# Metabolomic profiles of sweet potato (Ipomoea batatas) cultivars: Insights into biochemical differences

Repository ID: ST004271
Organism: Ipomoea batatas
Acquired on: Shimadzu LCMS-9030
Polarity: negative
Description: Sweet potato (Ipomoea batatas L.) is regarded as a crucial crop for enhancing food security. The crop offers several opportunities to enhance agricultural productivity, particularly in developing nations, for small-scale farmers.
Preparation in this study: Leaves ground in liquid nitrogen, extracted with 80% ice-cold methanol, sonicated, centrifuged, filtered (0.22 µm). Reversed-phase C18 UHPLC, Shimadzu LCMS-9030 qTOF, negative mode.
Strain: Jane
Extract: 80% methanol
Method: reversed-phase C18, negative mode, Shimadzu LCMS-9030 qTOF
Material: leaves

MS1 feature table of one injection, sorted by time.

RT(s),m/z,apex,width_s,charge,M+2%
403,579.3589,2.3e3,10,-,-
403,593.5709,2.1e3,3,-,-
404,579.4166,4.0e3,13,-,-
404,578.4772,3.7e3,8,-,-
404,593.8823,2.7e3,2,-,-
404,580.0623,2.3e3,9,3,-
404,593.8234,1.9e3,3,-,-
404,579.6224,1.3e3,8,-,-
404,577.6264,3.7e3,9,-,-
404,593.5210,2.4e3,2,1,-
404,576.9539,1.7e3,2,-,-
404,593.9963,1.6e3,2,-,-
404,579.7711,1.4e3,10,-,-
404,580.5825,1.2e3,7,-,-
404,576.8727,1.1e3,2,-,-
404,579.0205,4.1e3,10,-,-
404,577.5145,3.7e3,7,-,-
404,580.0034,3.1e3,8,1,-
404,579.5428,2.7e3,10,-,-
404,630.2308,1.7e3,5,-,-
404,574.7212,1.3e3,2,-,-
404,581.0306,1.3e3,9,-,-
404,580.8938,1.1e3,9,1,-
404,577.6884,4.1e3,8,-,-
404,579.8371,2.6e3,6,-,-
404,579.4750,2.5e3,10,-,-
404,695.2015,2.2e3,9,1,-
404,597.2891,1.9e3,9,-,-
404,579.7062,1.7e3,7,-,-
404,576.9251,1.4e3,5,-,-
404,579.7396,1.3e3,9,-,-
405,578.5633,3.3e3,8,3,-
405,579.9412,2.4e3,9,-,-
405,576.2037,1.8e3,5,-,-
405,593.9482,1.4e3,4,-,-
405,577.5457,4.5e3,7,-,-
405,629.2281,3.6e3,5,-,-
405,578.5895,3.2e3,8,-,-
405,771.3135,3.0e3,13,-,-
405,579.1581,4.5e3,10,-,-
405,577.9722,4.4e3,8,-,-
405,578.7016,3.2e3,10,-,-
405,678.1977,3.1e3,7,-,-
405,579.9128,3.1e3,5,-,-
405,580.4333,2.5e3,9,-,-
405,594.7259,1.5e3,6,-,-
405,578.0268,4.2e3,10,-,-
405,679.1960,2.6e3,14,1,40
405,593.9195,1.5e3,2,-,-
405,575.0109,1.3e3,2,-,-
406,579.4428,4.5e3,9,-,-
406,578.8739,4.3e3,9,3,-
406,578.6464,3.4e3,8,-,-
406,578.6197,3.1e3,8,-,-
406,578.7618,2.9e3,10,-,-
406,580.0311,2.2e3,8,-,-
406,576.9927,1.8e3,2,-,-
406,593.9873,1.7e3,3,-,-
406,575.2516,1.4e3,4,-,-
406,580.5478,1.6e3,9,-,-
406,594.9608,1.4e3,10,-,-
406,576.5207,1.2e3,1,-,-
406,578.5052,3.8e3,11,-,-
406,578.8519,3.5e3,12,-,-
406,594.8489,1.8e3,7,-,-
406,595.0170,1.7e3,5,1,-
406,594.9012,1.6e3,4,-,-
406,574.7332,1.2e3,1,-,-
406,580.8468,1.2e3,3,-,-
406,719.1952,1.1e3,13,-,-
406,578.6724,2.2e3,5,1,-
406,580.1995,1.3e3,5,-,-
406,581.3908,1.2e3,3,-,-
406,594.2269,1.2e3,5,-,-
407,594.4294,3.5e3,4,2,-
407,593.7867,2.0e3,6,-,-
407,582.2806,1.4e3,8,-,-
407,594.8155,1.3e3,9,-,-
407,594.5922,1.2e3,2,3,-
407,594.0467,2.0e3,3,-,-
407,718.1935,1.6e3,15,-,-
407,593.8324,1.5e3,5,-,-
407,576.8158,1.4e3,2,-,-
407,594.7568,1.3e3,4,-,-
407,579.8061,2.8e3,1,-,-
407,565.2699,1.8e3,8,1,-
408,593.4442,4.3e3,10,-,-
408,593.9006,2.0e3,2,-,-
408,593.6021,1.2e3,3,-,-
408,593.6424,1.2e3,1,-,-
408,593.6835,1.7e3,3,-,-
408,580.9267,1.5e3,8,-,-
408,593.9787,2.4e3,1,-,-
408,593.5422,1.5e3,2,-,-
408,579.8300,1.3e3,2,-,-
408,749.3942,1.2e3,6,-,-
408,594.5124,1.1e3,3,-,-
408,593.5340,3.5e3,2,2,-
408,731.2041,2.1e3,14,1,57
408,697.2282,1.8e3,16,-,-
408,593.8602,1.5e3,2,-,-
408,593.6612,1.1e3,3,-,-
408,580.8468,1.2e3,4,-,-
409,553.2984,2.8e3,4,-,-
409,593.6279,1.1e3,2,-,-
409,662.2646,2.9e3,13,-,-
409,594.0961,1.8e3,2,-,-
409,593.4789,1.2e3,2,-,-
409,515.3233,2.9e3,5,1,-
409,593.1873,1.6e3,3,-,-
409,562.4690,1.5e3,2,-,-
409,577.9403,3.3e3,1,-,-
409,579.8865,1.7e3,2,-,-
409,593.9970,1.4e3,2,-,-
410,593.1521,3.6e3,1,-,-
410,577.8317,3.3e3,5,-,-
410,717.1878,2.5e3,16,-,-
410,577.5499,2.4e3,5,-,-
410,577.7057,3.7e3,1,-,-
410,647.2614,3.3e3,18,-,-
410,579.8378,1.5e3,4,-,-
410,613.3009,1.4e3,5,-,-
410,562.4835,1.1e3,3,-,-
410,637.2270,1.1e3,9,-,-
410,576.3327,1.3e3,7,-,-
410,594.0641,1.2e3,1,-,-
410,578.0026,3.7e3,2,-,-
410,309.1744,2.9e3,11,-,-
410,615.2482,1.3e3,5,-,-
411,594.4250,1.7e3,2,-,-
411,577.5121,1.4e3,4,3,-
411,555.2727,1.4e3,7,-,-
411,577.4845,3.4e3,2,-,-
411,579.8683,2.5e3,2,-,-
411,699.5340,1.3e3,3,-,-
412,576.9756,1.4e3,3,-,-
412,577.4931,1.4e3,2,-,-
412,408.2767,1.2e3,5,-,-
412,576.2003,2.6e3,8,-,-
412,569.2746,1.9e3,8,-,-
412,299.2597,1.5e3,8,1,-
412,689.3537,4.3e3,7,1,43
412,577.0458,2.1e3,2,-,-
412,767.3698,2.0e3,6,-,-
412,544.2653,1.2e3,6,-,-
412,785.3288,4.3e3,13,1,24
412,577.6194,2.4e3,3,-,-
412,751.3533,1.1e3,6,-,-
413,772.3163,1.3e3,7,-,-
413,554.2737,4.0e3,9,-,-
413,577.5838,1.6e3,2,-,-
413,475.3796,1.1e3,1,-,-
414,749.3917,1.1e3,3,-,-
414,605.2291,2.0e3,6,-,-
414,542.2513,4.1e3,9,1,-
414,515.1999,2.7e3,16,1,-
415,577.8519,2.2e3,1,-,-
415,573.2903,1.8e3,6,-,-
415,579.8441,1.7e3,2,-,-
415,636.2622,2.8e3,15,-,-
415,578.5497,2.1e3,2,-,-
415,577.6760,1.5e3,2,-,-
415,616.3026,1.3e3,6,-,-
415,578.0634,1.6e3,4,-,-
415,594.2167,1.3e3,2,-,-
415,431.3306,1.2e3,1,-,-
415,606.2319,1.1e3,6,-,-
415,593.5160,1.1e3,2,-,-
416,863.3882,4.4e3,14,1,-
416,561.4626,2.2e3,2,-,-
416,577.5248,2.3e3,5,-,-
416,579.4118,2.2e3,1,-,-
416,279.1640,1.9e3,9,-,-
416,577.6490,1.7e3,2,-,-
416,578.3799,2.6e3,5,-,-
416,566.3378,2.5e3,8,-,-
416,578.0954,2.2e3,2,-,-
416,594.4337,2.0e3,3,-,-
416,577.6894,1.8e3,2,-,-
416,593.4428,2.7e3,6,-,-
416,650.2772,1.7e3,7,-,-
416,578.9884,1.8e3,4,-,-
417,522.2751,1.6e3,8,-,-
417,577.2017,2.6e3,4,-,-
417,575.1919,2.3e3,9,-,-
417,577.6041,1.3e3,3,-,-
417,578.4138,3.9e3,2,-,-
417,564.4589,1.8e3,2,-,-
417,906.4918,1.7e3,5,-,-
417,431.6663,1.4e3,3,2,-
417,554.3016,3.1e3,7,-,-
417,432.3577,2.1e3,2,-,-
417,947.5514,1.1e3,5,-,-
417,594.9282,1.1e3,2,-,-
417,553.3014,1.1e3,3,-,-
418,593.5003,1.7e3,1,-,-
418,578.6423,1.2e3,2,-,-
418,593.1833,1.2e3,4,-,-
418,431.8148,1.2e3,2,-,-
418,474.3793,1.5e3,3,-,-
418,431.7046,1.3e3,2,-,-
418,950.5544,3.1e3,10,1,-
418,593.1517,2.1e3,4,-,-
418,431.4389,1.6e3,2,3,-
418,578.1591,1.5e3,2,-,-
418,577.5370,1.3e3,2,-,-
419,863.4510,4.2e3,7,1,19
419,578.2350,1.3e3,2,-,-
419,578.0991,2.1e3,2,-,-
419,594.4241,2.0e3,4,-,-
419,543.1467,2.1e3,5,1,-
419,594.4529,1.2e3,2,-,-
420,511.2747,3.6e3,7,1,-
420,500.2120,2.5e3,10,-,-
420,885.4328,1.3e3,8,1,-
420,431.4680,1.2e3,2,-,-
420,499.2696,1.9e3,7,-,-
420,577.3966,1.6e3,3,-,-
420,431.5624,1.1e3,4,-,-
421,384.2763,1.4e3,5,-,-
421,432.3184,1.4e3,2,-,-
421,578.1499,1.1e3,2,-,-
421,551.1805,1.1e3,9,-,-
421,527.3012,1.4e3,5,-,-
421,875.4489,1.2e3,4,-,-
421,567.1966,1.8e3,10,-,-
421,529.1977,1.7e3,11,-,-
421,311.2018,1.1e3,7,-,-
421,295.2280,2.9e3,6,-,-
422,432.3509,1.8e3,4,-,-
422,593.4077,1.7e3,2,-,-
422,538.3324,2.9e3,11,-,-
422,511.2087,2.4e3,9,1,-
422,519.2734,1.9e3,8,-,-
422,431.7988,1.4e3,2,-,-
422,571.1394,1.1e3,7,-,-
423,515.7019,1.5e3,16,-,-
423,443.3453,2.5e3,1,-,-
423,431.3464,2.9e3,12,-,-
423,353.2007,4.1e3,7,-,-
423,577.1370,1.7e3,2,-,-
423,870.3780,1.3e3,15,-,-
423,419.2212,4.2e3,9,-,-
424,766.5267,1.9e3,7,-,-
424,531.3183,2.6e3,5,-,-
424,637.2645,1.3e3,16,-,-
424,564.4555,1.1e3,2,-,-
424,764.5291,2.5e3,6,-,-
424,632.3196,1.9e3,7,-,-
425,420.2241,1.3e3,5,-,-
425,762.5302,1.9e3,7,-,-
426,701.3559,3.8e3,9,-,-
426,312.1721,3.5e3,12,-,-
426,702.3598,1.5e3,9,-,-
427,313.1671,1.3e3,7,-,-
427,506.2614,1.7e3,6,-,-
427,431.3319,1.3e3,3,-,-
427,596.0123,1.2e3,1,-,-
428,596.1095,1.8e3,2,-,-
428,595.2050,3.8e3,2,-,-
428,621.2371,2.1e3,6,1,-
428,596.2518,1.9e3,8,-,-
428,580.4000,1.4e3,1,-,-
428,595.5499,2.4e3,1,-,-
428,596.1272,2.4e3,2,-,-
429,596.1822,3.8e3,1,-,-
429,595.8614,2.9e3,2,-,-
429,595.2272,3.4e3,2,-,-
429,599.3012,1.1e3,9,-,-
429,595.4486,4.4e3,6,-,-
429,596.2092,1.7e3,3,-,-
429,869.3751,2.6e3,15,-,-
429,596.8338,1.9e3,8,-,-
429,596.7756,1.6e3,7,-,-
430,596.4102,3.0e3,9,2,-
430,595.9216,2.3e3,7,-,-
430,596.5729,1.9e3,7,-,-
430,596.6288,1.6e3,6,-,-
430,597.2058,1.4e3,3,-,-
430,651.2100,1.1e3,9,-,-
430,648.2761,1.8e3,10,-,-
430,596.8975,1.8e3,5,-,-
430,582.2894,3.7e3,10,-,-
430,597.4480,3.5e3,4,-,-
430,597.0347,3.0e3,4,2,-
430,596.2302,2.5e3,2,-,-
430,375.1853,1.6e3,7,-,-
430,595.9837,1.4e3,7,-,-
430,596.5902,1.4e3,2,-,-
430,397.2273,2.4e3,11,1,-
430,597.0679,2.3e3,9,3,-
430,595.6804,2.0e3,9,-,-
430,595.7519,1.6e3,5,3,-
430,540.3319,1.3e3,9,-,-
431,595.5787,2.6e3,10,-,-
431,579.4460,4.3e3,5,-,-
431,563.3441,2.6e3,6,-,-
431,596.4874,2.2e3,6,-,-
431,580.1967,2.2e3,1,-,-
431,595.6084,1.5e3,6,-,-
431,596.9490,2.7e3,7,-,-
431,697.2177,2.2e3,8,-,-
431,596.8045,1.8e3,9,3,-
431,736.2119,1.1e3,8,-,-
431,596.6865,1.1e3,7,-,-
431,597.0072,3.3e3,7,-,-
431,579.0861,1.5e3,3,-,-
432,580.4519,1.6e3,1,-,-
432,596.8666,2.6e3,9,-,-
432,463.2475,1.6e3,11,-,-
432,596.6047,1.3e3,5,-,-
432,595.5079,2.2e3,4,-,-
432,596.0234,2.1e3,5,-,-
432,579.2026,1.8e3,9,3,-
432,595.7710,1.5e3,7,-,-
432,596.9796,2.2e3,9,-,-
432,580.1720,2.1e3,1,-,-
432,597.1021,1.8e3,7,-,-
432,581.4333,1.1e3,4,-,-
432,596.4341,3.0e3,2,-,-
432,735.2094,2.0e3,9,-,-
432,595.7141,1.8e3,5,3,-
432,595.9492,1.7e3,7,-,-
432,595.8947,1.6e3,7,-,-
432,597.5643,1.1e3,8,2,-
433,596.1456,3.2e3,2,-,-
433,271.2279,2.3e3,5,1,-
433,579.8813,1.1e3,3,-,-
433,595.6486,2.2e3,6,-,-
433,596.5437,2.2e3,7,-,-
433,597.4969,1.3e3,8,-,-
433,595.5357,1.1e3,6,-,-
433,579.1455,2.9e3,2,-,-
433,579.5553,1.2e3,4,-,-
433,596.0812,2.7e3,6,-,-
433,653.2492,1.9e3,9,-,-
433,597.9276,1.1e3,2,-,-
434,579.4478,2.7e3,5,-,-
434,579.1876,1.8e3,2,-,-
434,596.7441,1.7e3,9,-,-
434,749.2228,1.6e3,8,-,-
434,579.0944,1.5e3,2,-,-
434,580.4282,2.0e3,3,2,-
434,595.0654,1.4e3,2,-,-
434,715.2524,2.4e3,9,-,-
434,596.9182,1.8e3,3,-,-
434,580.1409,1.5e3,1,-,-
434,596.0367,2.0e3,1,-,-
434,595.7356,1.6e3,10,-,-
434,583.2888,1.2e3,5,-,-
434,597.4695,1.2e3,3,-,-
434,596.8941,2.2e3,2,-,-
435,580.1697,1.4e3,1,-,-
435,799.2527,1.2e3,9,-,-
435,595.8054,1.8e3,8,-,-
435,731.2653,3.0e3,10,1,-
435,579.4121,1.6e3,4,-,-
435,596.5922,1.4e3,3,-,-
435,597.9819,1.3e3,1,-,-
435,595.9677,2.0e3,8,-,-
435,597.2353,1.3e3,4,1,-
435,595.5460,2.0e3,2,-,-
436,596.1617,1.3e3,3,2,-
436,719.2599,1.2e3,3,-,-
436,567.2857,1.8e3,4,-,-
436,595.9360,1.5e3,2,-,-
436,580.4457,1.3e3,1,-,-
436,200.8584,1.2e3,3,-,-
436,596.2181,2.0e3,3,-,-
436,132.9231,1.6e3,8,-,-
436,580.4064,1.3e3,2,-,-
436,951.4852,1.2e3,8,1,-
437,595.5571,2.5e3,1,-,-
437,427.1445,1.6e3,4,1,-
437,144.9230,1.9e3,9,-,-
437,657.3679,1.9e3,3,1,50
437,406.1458,1.5e3,5,-,-
437,493.1375,1.3e3,3,-,-
437,425.2703,1.2e3,4,-,-
437,612.2541,1.2e3,3,-,-
437,279.1653,1.2e3,2,-,-
437,477.1829,2.2e3,1,-,-
437,569.2117,2.1e3,4,-,-
437,464.1517,1.9e3,4,1,-
437,809.4993,1.5e3,3,1,51
437,434.1860,1.5e3,3,-,-
437,913.4950,1.2e3,1,-,-
437,425.1485,4.0e3,4,1,-
437,596.1834,2.3e3,5,-,-
437,476.8229,1.5e3,3,-,-
438,595.4365,3.6e3,3,-,-
438,475.2634,1.9e3,4,-,-
438,134.8943,3.5e3,5,-,-
438,433.4678,2.5e3,1,-,-
438,477.4296,2.4e3,3,-,-
438,395.2208,2.0e3,4,1,-
438,433.9059,1.9e3,1,-,-
438,476.8432,1.7e3,2,-,-
438,595.8132,1.5e3,2,-,-
438,485.2784,1.3e3,7,-,-
